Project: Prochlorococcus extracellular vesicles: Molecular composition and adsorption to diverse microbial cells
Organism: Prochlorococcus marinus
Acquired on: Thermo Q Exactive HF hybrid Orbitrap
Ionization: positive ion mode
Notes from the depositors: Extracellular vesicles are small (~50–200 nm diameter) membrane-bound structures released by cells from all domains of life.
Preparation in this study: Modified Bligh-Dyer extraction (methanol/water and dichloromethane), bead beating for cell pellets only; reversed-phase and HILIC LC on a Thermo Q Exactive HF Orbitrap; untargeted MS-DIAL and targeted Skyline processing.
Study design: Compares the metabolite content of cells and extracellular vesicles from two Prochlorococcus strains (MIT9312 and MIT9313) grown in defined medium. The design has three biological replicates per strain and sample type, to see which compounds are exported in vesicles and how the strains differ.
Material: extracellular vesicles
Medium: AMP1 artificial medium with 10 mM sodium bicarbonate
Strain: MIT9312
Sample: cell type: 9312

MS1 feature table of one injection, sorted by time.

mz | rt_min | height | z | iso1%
323.110 | 2.65 | 2.3e5 | - | -
170.117 | 2.65 | 2.3e5 | - | -
123.081 | 2.65 | 2.3e5 | - | -
318.191 | 2.65 | 2.2e5 | - | -
211.144 | 2.65 | 2.0e5 | - | -
402.233 | 2.65 | 1.9e5 | - | -
128.107 | 2.65 | 1.9e5 | - | -
257.100 | 2.65 | 1.8e5 | - | -
124.076 | 2.65 | 1.8e5 | - | -
285.132 | 2.65 | 1.7e5 | - | -
158.118 | 2.65 | 1.6e5 | - | -
166.086 | 2.65 | 1.5e5 | - | -
261.122 | 2.65 | 1.4e5 | - | -
371.363 | 2.65 | 1.4e5 | - | -
110.060 | 2.65 | 1.3e5 | - | -
144.102 | 2.65 | 1.2e5 | - | -
138.055 | 2.65 | 1.2e5 | - | -
184.133 | 2.65 | 1.1e5 | - | -
279.207 | 2.65 | 1.1e5 | - | -
121.101 | 2.65 | 1.0e5 | - | -
95.025 | 2.65 | 9.2e4 | - | -
172.097 | 2.65 | 8.9e4 | - | -
200.128 | 2.65 | 7.8e4 | - | -
232.155 | 2.65 | 7.5e4 | - | -
154.086 | 2.65 | 7.3e4 | - | -
264.145 | 2.65 | 7.3e4 | - | -
198.113 | 2.65 | 7.3e4 | - | -
210.112 | 2.65 | 6.9e4 | - | -
84.081 | 2.65 | 6.5e4 | - | -
124.112 | 2.65 | 6.4e4 | - | -
227.139 | 2.65 | 6.2e4 | - | -
353.353 | 2.65 | 6.2e4 | - | -
200.165 | 2.65 | 5.8e4 | - | -
302.160 | 2.65 | 5.7e4 | - | -
291.279 | 2.65 | 5.5e4 | - | -
303.141 | 2.65 | 5.3e4 | - | -
160.097 | 2.65 | 5.1e4 | - | -
159.113 | 2.65 | 4.6e4 | - | -
194.129 | 2.65 | 4.0e4 | - | -
288.144 | 2.66 | 5.2e5 | - | -
565.325 | 2.66 | 3.8e5 | 1 | 35
168.113 | 2.66 | 3.4e5 | - | -
276.144 | 2.66 | 1.4e5 | - | -
227.175 | 2.66 | 1.0e5 | - | -
147.113 | 2.66 | 1.0e5 | - | -
134.118 | 2.66 | 9.2e4 | - | -
216.123 | 2.66 | 9.2e4 | - | -
196.144 | 2.66 | 8.8e4 | - | -
186.113 | 2.66 | 8.0e4 | - | -
162.112 | 2.66 | 7.9e4 | - | -
92.037 | 2.66 | 7.5e4 | - | -
142.086 | 2.66 | 7.1e4 | - | -
259.115 | 2.66 | 6.7e4 | - | -
215.088 | 2.66 | 6.1e4 | - | -
98.061 | 2.68 | 4.7e4 | - | -
189.052 | 2.70 | 2.0e5 | - | -
125.038 | 2.70 | 1.1e5 | - | -
122.007 | 2.70 | 7.8e4 | - | -
151.035 | 2.70 | 6.3e4 | - | -
137.107 | 2.70 | 4.3e4 | - | -
127.062 | 2.71 | 2.7e5 | - | -
180.044 | 2.71 | 2.4e5 | - | -
407.374 | 2.71 | 1.2e5 | - | -
165.071 | 2.71 | 8.3e4 | - | -
210.197 | 2.71 | 8.2e4 | - | -
183.975 | 2.71 | 7.9e4 | - | -
163.033 | 2.71 | 7.9e4 | - | -
390.348 | 2.71 | 6.8e4 | - | -
186.912 | 2.71 | 5.5e4 | - | -
259.255 | 2.71 | 5.2e4 | - | -
226.936 | 2.71 | 4.8e4 | - | -
249.185 | 2.71 | 4.7e4 | - | -
185.092 | 2.71 | 4.5e4 | - | -
253.128 | 2.73 | 1.9e5 | - | -
164.930 | 2.73 | 1.6e5 | - | -
270.155 | 2.73 | 1.5e5 | - | -
186.944 | 2.73 | 9.8e4 | - | -
275.110 | 2.73 | 9.5e4 | - | -
192.062 | 2.73 | 5.4e4 | - | -
161.999 | 2.73 | 4.8e4 | - | -
215.077 | 2.73 | 4.7e4 | - | -
179.054 | 2.73 | 4.6e4 | - | -
239.223 | 2.73 | 4.6e4 | - | -
84.058 | 2.73 | 4.4e4 | - | -
161.082 | 2.73 | 4.1e4 | - | -
124.041 | 2.74 | 8.6e4 | - | -
173.128 | 2.74 | 6.8e4 | - | -
120.973 | 2.74 | 6.0e4 | - | -
199.119 | 2.74 | 4.2e4 | - | -
142.948 | 2.76 | 1.2e5 | - | -
262.201 | 2.76 | 9.2e4 | - | -
105.066 | 2.78 | 4.3e4 | - | -
181.097 | 2.81 | 6.3e4 | - | -
275.091 | 2.81 | 5.1e4 | - | -
192.124 | 2.81 | 4.2e4 | - | -
180.904 | 2.81 | 4.0e4 | - | -
156.991 | 2.81 | 4.0e4 | - | -
137.984 | 2.81 | 3.9e4 | - | -
362.023 | 2.84 | 4.2e4 | - | -
190.144 | 2.86 | 4.3e5 | 1 | 11
226.904 | 2.86 | 4.4e4 | - | -
148.133 | 2.87 | 4.1e4 | - | -
123.055 | 2.92 | 5.6e4 | - | -
208.181 | 2.92 | 5.0e4 | - | -
106.066 | 2.92 | 4.0e4 | - | -
179.064 | 2.94 | 4.5e4 | - | -
86.097 | 2.94 | 4.3e4 | - | -
106.032 | 2.95 | 4.5e4 | - | -
123.075 | 3.00 | 4.4e4 | - | -
141.078 | 3.01 | 6.1e4 | - | -
91.051 | 3.01 | 5.3e4 | - | -
236.128 | 3.01 | 3.9e4 | - | -
119.082 | 3.03 | 2.5e5 | - | -
216.086 | 3.06 | 4.2e4 | - | -
172.153 | 3.11 | 7.5e4 | - | -
319.895 | 3.11 | 5.7e4 | - | -
193.170 | 3.11 | 4.1e4 | - | -
494.042 | 3.11 | 3.9e4 | - | -
240.179 | 3.13 | 2.2e5 | - | -
244.002 | 3.13 | 5.2e4 | - | -
192.945 | 3.13 | 3.9e4 | - | -
142.061 | 3.16 | 4.6e4 | - | -
249.185 | 3.16 | 4.4e4 | - | -
406.203 | 3.17 | 4.3e4 | - | -
341.037 | 3.17 | 4.3e4 | - | -
124.041 | 3.21 | 4.0e4 | - | -
104.107 | 3.22 | 7.8e4 | - | -
124.041 | 3.26 | 4.5e4 | - | -
209.102 | 3.29 | 8.7e4 | - | -
141.202 | 3.29 | 4.3e4 | - | -
194.997 | 3.30 | 4.4e4 | - | -
202.975 | 3.35 | 5.7e4 | - | -
209.158 | 3.37 | 6.9e4 | - | -
365.136 | 3.37 | 5.0e4 | - | -
115.123 | 3.37 | 5.0e4 | - | -
266.173 | 3.38 | 4.5e4 | - | -
309.131 | 3.38 | 4.4e4 | - | -
684.203 | 3.42 | 4.5e4 | - | -
390.277 | 3.43 | 3.9e4 | - | -
223.180 | 3.48 | 6.6e4 | - | -
181.014 | 3.48 | 5.5e4 | - | -
131.090 | 3.48 | 4.3e4 | - | -
188.128 | 3.50 | 4.7e5 | 1 | 10
94.930 | 3.51 | 5.2e4 | - | -
314.181 | 3.51 | 4.3e4 | - | -
148.097 | 3.53 | 4.4e5 | - | -
112.076 | 3.53 | 1.1e5 | - | -
377.004 | 3.58 | 9.0e4 | - | -
141.202 | 3.58 | 4.0e4 | - | -
124.040 | 3.59 | 4.8e4 | - | -
106.066 | 3.61 | 4.3e4 | - | -
112.062 | 3.62 | 8.2e4 | - | -
144.081 | 3.62 | 6.7e4 | - | -
220.170 | 3.64 | 8.6e4 | - | -
150.128 | 3.64 | 4.1e4 | - | -
105.045 | 3.66 | 5.7e4 | - | -
191.029 | 3.66 | 4.6e4 | - | -
167.154 | 3.67 | 1.3e5 | - | -
126.078 | 3.69 | 5.3e4 | - | -
240.179 | 3.70 | 2.0e5 | - | -
121.040 | 3.70 | 9.0e4 | - | -
251.991 | 3.70 | 7.7e4 | - | -
167.079 | 3.72 | 4.5e4 | - | -
432.280 | 3.72 | 4.2e4 | - | -
220.119 | 3.72 | 4.1e4 | - | -
162.899 | 3.72 | 4.0e4 | - | -
169.109 | 3.74 | 4.8e4 | - | -
326.900 | 3.74 | 4.8e4 | - | -
185.115 | 3.74 | 4.0e4 | - | -
313.996 | 3.75 | 5.4e5 | - | -
156.042 | 3.75 | 2.3e5 | - | -
355.934 | 3.75 | 1.6e5 | - | -
206.025 | 3.75 | 1.6e5 | - | -
288.944 | 3.75 | 1.5e5 | - | -
165.077 | 3.75 | 8.6e4 | - | -
202.975 | 3.75 | 8.3e4 | - | -
294.952 | 3.75 | 7.6e4 | - | -
290.884 | 3.75 | 7.3e4 | - | -
244.002 | 3.75 | 6.6e4 | - | -
96.922 | 3.75 | 6.1e4 | - | -
292.876 | 3.75 | 4.8e4 | - | -
206.104 | 3.75 | 4.5e4 | - | -
121.975 | 3.75 | 4.1e4 | - | -
178.098 | 3.75 | 4.0e4 | - | -
143.154 | 3.77 | 1.3e5 | - | -
351.952 | 3.80 | 5.5e4 | - | -
94.546 | 3.80 | 4.3e4 | - | -
268.014 | 3.82 | 3.9e5 | - | -
288.144 | 3.82 | 1.1e5 | - | -
205.108 | 3.82 | 3.9e4 | - | -
216.086 | 3.83 | 4.3e4 | - | -
211.119 | 3.83 | 4.1e4 | - | -
253.128 | 3.90 | 9.7e4 | - | -
275.110 | 3.90 | 6.3e4 | - | -
124.041 | 3.90 | 4.8e4 | - | -
264.159 | 3.94 | 3.9e4 | - | -
270.155 | 3.96 | 7.8e4 | - | -
216.123 | 3.96 | 5.2e4 | - | -
162.112 | 3.98 | 1.5e5 | - | -
273.298 | 3.98 | 4.6e4 | - | -
